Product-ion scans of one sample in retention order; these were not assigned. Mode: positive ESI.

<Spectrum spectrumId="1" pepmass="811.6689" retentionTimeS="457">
<mz_values>86.1040 104.1116 125.0054 146.9872 184.0772 185.0793 751.5316</mz_values>
<intensity_values>27.6 4.1 20.4 20.7 100.0 5.6 4.1</intensity_values>
</Spectrum>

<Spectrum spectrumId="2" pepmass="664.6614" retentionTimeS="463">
<mz_values>81.0795 82.0736 93.0788 96.0870 238.2542 250.2567 251.2584 252.2670 264.2754 265.2749 268.2654 282.2808 327.0771 510.5558</mz_values>
<intensity_values>7.1 17.2 5.8 14.6 7.1 100.0 26.2 6.3 40.2 8.0 13.9 7.5 6.5 6.3</intensity_values>
</Spectrum>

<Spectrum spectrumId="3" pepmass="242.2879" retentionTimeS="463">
<mz_values>111.0165 113.0207 129.0537 147.0427 158.0487 171.0805 185.0856 242.2879</mz_values>
<intensity_values>8.4 5.4 13.1 5.7 7.5 8.1 7.2 100.0</intensity_values>
</Spectrum>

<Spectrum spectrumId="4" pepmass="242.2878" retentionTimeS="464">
<mz_values>81.0782 85.1076 111.0418 113.0320 129.0531 131.0540 174.0854 216.1349 242.2882</mz_values>
<intensity_values>6.4 7.4 9.8 12.8 33.1 9.1 7.8 5.4 100.0</intensity_values>
</Spectrum>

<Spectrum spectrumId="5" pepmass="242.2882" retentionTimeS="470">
<mz_values>75.0334 85.0972 111.0448 129.0593 131.0334 145.0487 223.1633 242.2891</mz_values>
<intensity_values>8.8 7.6 11.4 10.1 17.0 7.9 5.7 100.0</intensity_values>
</Spectrum>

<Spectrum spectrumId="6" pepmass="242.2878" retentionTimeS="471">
<mz_values>85.1076 106.0707 110.1049 111.0425 113.0243 129.0552 132.0269 170.0870 242.2878</mz_values>
<intensity_values>6.5 10.3 11.0 17.9 8.4 7.2 4.2 10.3 100.0</intensity_values>
</Spectrum>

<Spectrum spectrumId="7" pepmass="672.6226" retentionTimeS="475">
<mz_values>81.0793 82.0751 83.0889 84.0952 131.0306 133.1077 136.0411 262.2754 264.2665 309.3034 603.5561 669.6910 670.6146 672.6259</mz_values>
<intensity_values>9.6 14.6 9.3 8.1 8.1 8.4 9.0 10.4 16.6 8.1 8.4 9.0 35.4 100.0</intensity_values>
</Spectrum>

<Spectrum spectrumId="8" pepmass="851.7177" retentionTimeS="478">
<mz_values>81.0783 86.1024 93.0761 95.0928 107.0902 109.1079 123.1221 184.0814 549.4911 550.4879 575.4998 577.5136 808.0063 851.7132</mz_values>
<intensity_values>73.8 23.5 17.7 50.0 27.9 21.8 18.6 33.1 42.2 19.8 22.7 25.6 17.4 100.0</intensity_values>
</Spectrum>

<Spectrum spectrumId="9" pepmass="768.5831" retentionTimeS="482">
<mz_values>81.0778 83.0918 85.1069 86.1041 87.1066 120.9733 125.0051 146.9873 164.0114 184.0779 250.2559 563.5368 709.5164 768.5884</mz_values>
<intensity_values>6.4 8.7 4.6 34.4 4.1 5.1 14.4 11.8 4.5 100.0 5.9 4.4 9.3 10.7</intensity_values>
</Spectrum>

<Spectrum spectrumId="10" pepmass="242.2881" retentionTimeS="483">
<mz_values>85.1054 113.0215 129.0551 175.1195 181.0834 187.0958 242.2887</mz_values>
<intensity_values>8.5 21.8 44.4 8.9 9.3 4.4 100.0</intensity_values>
</Spectrum>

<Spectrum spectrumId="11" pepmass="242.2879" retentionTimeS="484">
<mz_values>85.1083 95.0146 129.0566 131.0374 145.0504 146.0574 165.0831 176.0876 207.1301 242.2882</mz_values>
<intensity_values>4.8 5.0 24.6 13.4 9.1 4.5 5.0 5.0 6.2 100.0</intensity_values>
</Spectrum>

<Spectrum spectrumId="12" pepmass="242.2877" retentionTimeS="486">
<mz_values>77.0146 85.1091 113.0217 129.0533 130.0568 131.0332 131.0595 132.0884 157.0926 216.1307 225.1082 227.1168 242.2880</mz_values>
<intensity_values>4.1 8.1 10.8 4.8 5.5 8.8 5.3 5.8 6.5 5.8 4.6 4.4 100.0</intensity_values>
</Spectrum>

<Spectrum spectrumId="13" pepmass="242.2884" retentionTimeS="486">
<mz_values>95.0145 109.0834 113.0217 129.0515 145.0460 242.2886</mz_values>
<intensity_values>6.8 5.9 8.6 12.2 6.4 100.0</intensity_values>
</Spectrum>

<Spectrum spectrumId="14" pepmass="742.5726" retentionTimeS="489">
<mz_values>85.1093 86.1035 95.0940 125.0060 184.0780 185.0794 537.5314 683.4998 742.5760</mz_values>
<intensity_values>4.1 26.3 4.1 17.5 100.0 6.8 8.0 12.6 5.2</intensity_values>
</Spectrum>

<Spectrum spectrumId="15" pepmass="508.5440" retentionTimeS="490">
<mz_values>82.0740 83.0552 88.0840 93.0742 96.0971 102.0980 114.0948 171.0677 256.2680 257.2729 284.3011 391.1916 421.8821 508.5477</mz_values>
<intensity_values>5.6 6.0 18.5 5.2 7.3 14.5 7.1 5.4 26.6 9.1 49.9 5.6 5.8 100.0</intensity_values>
</Spectrum>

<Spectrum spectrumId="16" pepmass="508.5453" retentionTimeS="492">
<mz_values>82.0722 84.0645 88.0825 102.1003 104.1149 109.0850 109.1114 256.2635 284.3032 285.2964 320.3359 438.2161 505.2970 508.5462</mz_values>
<intensity_values>9.1 7.9 7.3 16.0 6.6 10.3 10.9 18.1 24.5 8.5 8.2 8.8 7.9 100.0</intensity_values>
</Spectrum>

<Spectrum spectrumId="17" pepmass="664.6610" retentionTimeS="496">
<mz_values>81.0754 82.0736 83.0956 96.0885 238.2578 250.2560 251.2591 252.2632 254.2891 264.2733 268.2672 270.2821 396.4239 648.6611</mz_values>
<intensity_values>7.3 17.9 13.6 7.1 11.7 100.0 20.2 7.2 15.2 44.0 19.9 13.2 14.2 16.2</intensity_values>
</Spectrum>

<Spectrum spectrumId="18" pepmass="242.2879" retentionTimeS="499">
<mz_values>83.0925 85.1063 127.0047 129.0494 131.0536 145.0503 155.0668 169.0848 202.1191 223.1652 242.2878</mz_values>
<intensity_values>5.8 7.7 4.1 4.3 8.9 4.3 5.3 7.0 4.6 11.3 100.0</intensity_values>
</Spectrum>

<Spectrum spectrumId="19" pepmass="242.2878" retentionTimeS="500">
<mz_values>109.0396 113.0191 118.0352 129.0540 131.0475 147.0466 148.0934 160.0927 201.1109 223.1664 242.2878</mz_values>
<intensity_values>9.3 17.8 10.6 19.9 6.5 8.7 5.0 5.6 11.2 5.9 100.0</intensity_values>
</Spectrum>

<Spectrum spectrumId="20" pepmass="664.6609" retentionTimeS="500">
<mz_values>82.0723 84.0938 87.0520 96.0874 238.2572 250.2565 251.2570 252.2751 264.2703 268.2682 270.2788 396.4244 510.5668 648.6621</mz_values>
<intensity_values>19.6 6.1 9.7 9.7 11.3 100.0 17.8 6.3 25.9 10.6 6.3 6.3 11.3 12.5</intensity_values>
</Spectrum>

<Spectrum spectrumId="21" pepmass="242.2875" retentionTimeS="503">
<mz_values>85.1088 112.0415 129.0596 131.0569 145.0458 175.0908 200.1232 229.1830 242.2879</mz_values>
<intensity_values>16.4 4.7 8.3 4.7 4.2 3.6 4.7 4.4 100.0</intensity_values>
</Spectrum>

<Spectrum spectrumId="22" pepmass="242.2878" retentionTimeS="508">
<mz_values>79.0599 84.0318 111.0428 112.0502 113.0211 118.0888 126.1347 129.0564 130.0379 131.0650 147.0403 150.0692 159.0730 242.2895</mz_values>
<intensity_values>6.0 7.8 11.1 4.9 8.2 5.8 3.8 11.1 5.5 8.0 4.9 4.2 4.7 100.0</intensity_values>
</Spectrum>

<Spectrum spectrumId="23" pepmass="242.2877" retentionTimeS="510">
<mz_values>82.0460 85.1064 99.1201 107.0447 111.0427 113.0246 129.0518 131.0316 140.0792 161.0752 187.1219 223.1254 228.1092 242.2883</mz_values>
<intensity_values>5.8 6.6 5.4 4.2 4.0 4.0 15.9 6.0 7.4 2.6 5.2 4.2 3.2 100.0</intensity_values>
</Spectrum>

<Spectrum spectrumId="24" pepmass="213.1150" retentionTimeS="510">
<mz_values>83.0558 94.0716 105.0765 119.0602 129.0576 170.1039 172.0933 173.0939 175.0916 195.0955 213.1181</mz_values>
<intensity_values>9.3 11.0 10.5 25.7 16.9 21.5 10.5 19.4 12.2 13.1 100.0</intensity_values>
</Spectrum>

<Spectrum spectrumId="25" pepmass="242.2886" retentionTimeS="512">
<mz_values>85.1056 113.0237 115.0273 131.0328 147.0415 201.1277 242.2880</mz_values>
<intensity_values>13.3 7.2 8.6 6.1 5.4 7.5 100.0</intensity_values>
</Spectrum>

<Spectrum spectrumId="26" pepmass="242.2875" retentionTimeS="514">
<mz_values>85.1128 113.0225 120.0818 129.0498 149.1123 225.2032 242.2865</mz_values>
<intensity_values>11.2 14.1 7.9 10.3 5.9 9.7 100.0</intensity_values>
</Spectrum>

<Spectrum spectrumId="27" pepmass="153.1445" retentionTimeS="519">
<mz_values>94.0380 110.0987 111.0858 136.1028 153.1425</mz_values>
<intensity_values>7.8 11.0 5.5 9.6 100.0</intensity_values>
</Spectrum>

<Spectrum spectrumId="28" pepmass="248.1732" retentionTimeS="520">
<mz_values>96.0758 107.0715 124.0934 125.1033 148.0934 165.1228 176.1139 189.1185 229.1204</mz_values>
<intensity_values>5.3 5.5 100.0 14.1 31.5 5.9 5.0 4.6 5.7</intensity_values>
</Spectrum>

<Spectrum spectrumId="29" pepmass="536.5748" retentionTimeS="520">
<mz_values>105.0761 111.0999 164.9433 282.2837 284.1723 284.2979 285.3031 299.2981 320.3250 337.8198 452.9605 518.5607 533.5382 536.5732</mz_values>
<intensity_values>11.5 6.4 8.4 38.6 6.1 33.4 17.2 7.6 7.4 10.8 6.4 6.4 7.1 100.0</intensity_values>
</Spectrum>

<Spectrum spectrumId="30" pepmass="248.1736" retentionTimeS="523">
<mz_values>107.0645 107.1363 124.0920 125.0959 134.0998 141.8643 148.0949 149.0949 165.1141</mz_values>
<intensity_values>10.2 6.0 100.0 5.4 5.4 4.0 17.8 6.1 11.5</intensity_values>
</Spectrum>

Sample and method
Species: Mus musculus
Mass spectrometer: impact
Treatment: Leishmania major infection
Extract: organic (dichloromethane:methanol 3:1)
Material: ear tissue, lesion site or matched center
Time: 8 weeks post-infection
Data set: Leishmania major ear infection Apr 2017
MassIVE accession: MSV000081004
